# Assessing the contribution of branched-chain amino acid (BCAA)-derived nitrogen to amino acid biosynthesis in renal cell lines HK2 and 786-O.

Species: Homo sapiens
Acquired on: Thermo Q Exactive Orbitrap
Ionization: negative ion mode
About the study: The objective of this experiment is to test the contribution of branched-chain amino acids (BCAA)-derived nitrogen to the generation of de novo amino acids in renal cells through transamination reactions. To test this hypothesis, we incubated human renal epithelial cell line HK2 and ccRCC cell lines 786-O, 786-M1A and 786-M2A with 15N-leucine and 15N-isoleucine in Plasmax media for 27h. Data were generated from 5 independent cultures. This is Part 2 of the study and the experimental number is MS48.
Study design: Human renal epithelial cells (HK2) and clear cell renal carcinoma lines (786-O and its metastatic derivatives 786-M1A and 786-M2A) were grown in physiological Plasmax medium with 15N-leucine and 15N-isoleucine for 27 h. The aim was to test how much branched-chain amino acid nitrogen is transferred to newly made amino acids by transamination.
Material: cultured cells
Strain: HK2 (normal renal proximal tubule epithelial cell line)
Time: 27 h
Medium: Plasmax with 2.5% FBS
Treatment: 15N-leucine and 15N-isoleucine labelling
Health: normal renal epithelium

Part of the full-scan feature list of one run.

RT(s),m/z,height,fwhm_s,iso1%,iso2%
98,166.040,2.5e5,8,-,-
98,143.915,1.9e5,36,-,-
98,452.278,1.7e5,10,-,-
98,494.324,1.5e5,9,-,-
98,329.161,1.5e5,10,-,-
98,255.102,1.4e5,9,-,-
98,450.262,1.1e5,9,-,-
98,275.113,1.1e5,5,-,-
98,239.092,9.9e4,10,-,-
98,506.223,9.9e4,10,-,-
98,153.092,6.9e4,14,-,-
98,237.114,6.5e4,12,-,-
98,435.250,6.3e4,10,-,-
98,185.118,6.2e4,10,-,-
98,397.197,5.9e4,10,-,-
99,129.092,6.6e5,47,-,-
99,556.324,6.0e5,8,35,-
99,248.973,6.0e5,8,-,-
99,125.900,4.9e5,15,-,-
99,367.154,1.6e5,7,-,-
99,223.076,1.6e5,8,-,-
99,375.158,1.5e5,15,-,-
99,526.314,1.2e5,8,-,-
99,385.150,1.2e5,8,-,-
99,209.012,1.2e5,6,-,-
99,554.309,1.0e5,6,-,-
99,337.906,7.4e4,5,-,-
99,369.191,6.7e4,7,-,-
100,188.074,5.2e5,5,-,-
100,245.096,4.3e5,6,-,-
100,171.102,3.5e5,10,-,-
100,353.160,1.6e5,8,-,-
100,475.169,1.6e5,17,-,-
100,238.108,1.5e5,29,-,-
100,355.176,9.8e4,10,-,-
100,235.121,8.5e4,19,-,-
100,369.311,7.7e4,5,-,-
102,387.165,4.3e5,5,-,-
102,341.280,2.3e5,5,-,-
102,403.160,1.6e5,6,-,-
102,262.144,1.5e5,28,-,-
102,307.166,1.4e5,24,-,-
102,225.007,1.4e5,5,-,-
102,297.170,1.0e5,5,-,-
102,297.112,9.2e4,5,-,-
102,201.113,6.9e4,8,-,-
103,381.134,1.4e5,21,-,-
103,227.092,1.0e5,13,-,-
103,187.097,9.7e4,26,-,-
103,199.061,9.2e4,9,-,-
103,197.081,8.0e4,14,-,-
103,199.097,7.0e4,15,-,-
103,153.022,6.9e4,8,-,-
103,328.155,5.6e4,14,-,-
104,160.043,9.6e5,5,-,-
104,103.040,4.8e5,8,-,-
104,595.327,3.4e5,4,-,-
104,227.128,2.0e5,12,-,-
104,345.155,1.7e5,8,-,-
104,187.060,1.5e5,10,-,-
104,215.092,1.4e5,21,-,-
104,201.076,1.3e5,18,-,-
104,240.123,1.1e5,6,-,-
104,226.108,1.1e5,8,-,-
104,157.050,1.1e5,24,-,-
104,233.102,9.0e4,9,-,-
104,243.087,8.9e4,9,-,-
104,271.118,8.9e4,19,-,-
105,184.079,7.9e5,6,18,5
105,205.064,7.5e5,8,6,-
105,140.095,6.5e5,6,-,-
105,203.049,4.2e5,6,-,-
105,153.071,4.1e5,10,-,-
105,138.086,2.9e5,6,-,-
105,366.165,2.7e5,5,-,-
105,189.076,2.6e5,14,-,-
105,80.012,2.5e5,150,-,-
105,244.118,2.4e5,10,-,-
105,267.064,2.0e5,10,-,-
105,205.831,1.9e5,22,-,-
105,178.051,1.8e5,6,-,-
105,170.082,1.7e5,8,-,-
105,140.071,1.6e5,19,-,-
105,158.082,1.4e5,6,-,-
105,136.070,1.3e5,6,-,-
105,181.070,1.2e5,9,-,-
105,239.039,1.1e5,6,-,-
105,310.129,1.0e5,6,-,-
105,245.102,9.5e4,8,-,-
107,116.928,6.7e5,6,-,-
107,176.038,5.9e5,8,-,-
107,125.900,3.7e5,12,-,-
107,283.007,2.5e5,6,-,-
107,156.066,1.8e5,13,-,-
107,143.035,8.6e4,8,-,-
107,416.992,7.7e4,5,-,-
108,268.059,4.8e5,11,10,-
108,355.064,2.8e5,28,-,-
108,188.092,2.1e5,21,-,-
108,183.052,1.6e5,9,-,-
108,166.957,1.5e5,54,-,-
108,435.024,1.3e5,27,-,-
108,146.028,1.3e5,8,-,-
108,155.071,1.1e5,37,-,-
108,168.050,9.4e4,22,-,-
108,105.960,9.2e4,15,-,-
108,614.353,7.0e4,4,-,-
108,356.040,6.7e4,8,-,-
108,172.970,6.5e4,9,-,-
108,145.050,6.2e4,38,-,-
108,96.960,5.9e4,22,-,-
109,90.971,9.2e5,9,-,-
109,281.098,5.9e5,10,-,-
109,165.019,4.6e5,29,-,-
109,178.815,3.2e5,26,-,-
109,437.213,3.2e5,6,23,-
109,176.817,2.0e5,27,-,-
109,298.029,1.5e5,6,-,-
109,300.027,1.3e5,8,-,-
109,180.812,1.2e5,22,-,-
109,240.085,1.1e5,9,-,-
109,161.045,8.7e4,18,-,-
109,255.087,5.6e4,14,-,-
110,85.029,2.8e5,58,-,-
110,76.970,2.2e5,48,-,-
110,392.068,1.8e5,9,-,-
110,242.103,1.5e5,17,-,-
110,222.764,1.2e5,36,-,-
110,146.082,1.2e5,8,-,-
110,88.040,1.2e5,12,-,-
110,117.928,1.1e5,19,-,-
110,322.076,1.1e5,6,-,-
110,183.102,1.1e5,9,-,-
110,303.080,7.6e4,5,-,-
110,142.050,6.6e4,14,-,-
110,109.052,6.0e4,10,-,-
110,220.766,5.6e4,14,-,-
112,123.902,1.0e6,58,-,-
112,116.928,9.5e5,12,-,-
112,156.943,2.1e5,20,-,-
112,94.993,1.9e5,13,-,-
112,194.048,1.9e5,9,-,-
112,174.962,7.2e4,14,-,-
113,96.977,2.3e5,36,-,-
113,195.905,2.2e5,44,-,-
113,137.035,1.6e5,10,-,-
113,140.919,1.6e5,27,-,-
113,162.023,1.2e5,8,-,-
113,243.080,8.6e4,8,-,-
113,224.762,8.2e4,17,-,-
114,170.996,7.4e5,22,-,-
114,84.009,5.7e5,58,-,-
114,164.035,3.6e5,18,-,-
114,128.035,1.6e5,19,-,-
114,147.029,1.5e5,19,-,-
114,159.066,1.4e5,27,-,-
114,115.003,1.1e5,15,-,-
114,262.907,1.0e5,19,-,-
114,219.166,8.8e4,8,-,-
114,126.905,7.0e4,34,-,-
114,213.185,6.1e4,10,-,-
116,90.971,8.9e5,14,-,-
116,154.947,6.5e5,34,-,-
116,232.924,5.6e5,44,-,-
116,102.056,3.7e5,26,-,-
116,173.957,3.6e5,32,-,-
116,95.980,3.3e5,105,-,-
116,80.917,2.2e5,20,-,-
116,130.051,1.9e5,17,-,-
116,222.914,1.3e5,17,-,-
116,328.878,1.1e5,20,-,-
116,254.881,1.1e5,20,-,-
116,120.045,1.0e5,23,-,-
116,167.057,1.0e5,48,-,-
116,233.924,9.5e4,15,-,-
116,198.954,8.7e4,28,-,-
116,190.072,7.8e4,9,-,-
116,189.033,7.7e4,8,-,-
116,196.902,6.3e4,12,-,-
116,160.849,6.1e4,12,-,-
117,174.954,2.4e5,18,-,-
117,235.953,2.0e5,19,-,-
117,78.919,1.9e5,34,-,-
117,154.037,1.1e5,43,-,-
117,394.850,9.1e4,15,-,-
117,134.961,6.8e4,14,-,-
118,125.900,2.0e5,10,-,-
118,272.883,2.0e5,51,-,-
118,310.901,5.8e4,14,-,-
118,234.921,5.7e4,17,-,-
120,252.883,9.3e4,41,-,-
120,187.006,8.8e4,19,-,-
121,213.963,3.8e5,23,15,12
121,132.923,1.4e5,41,-,-
121,183.110,8.9e4,9,-,-
121,192.911,7.2e4,23,-,-
121,96.985,6.7e4,27,-,-
121,305.081,6.5e4,17,-,-
121,208.934,5.9e4,4,-,-
122,207.012,1.7e5,29,-,-
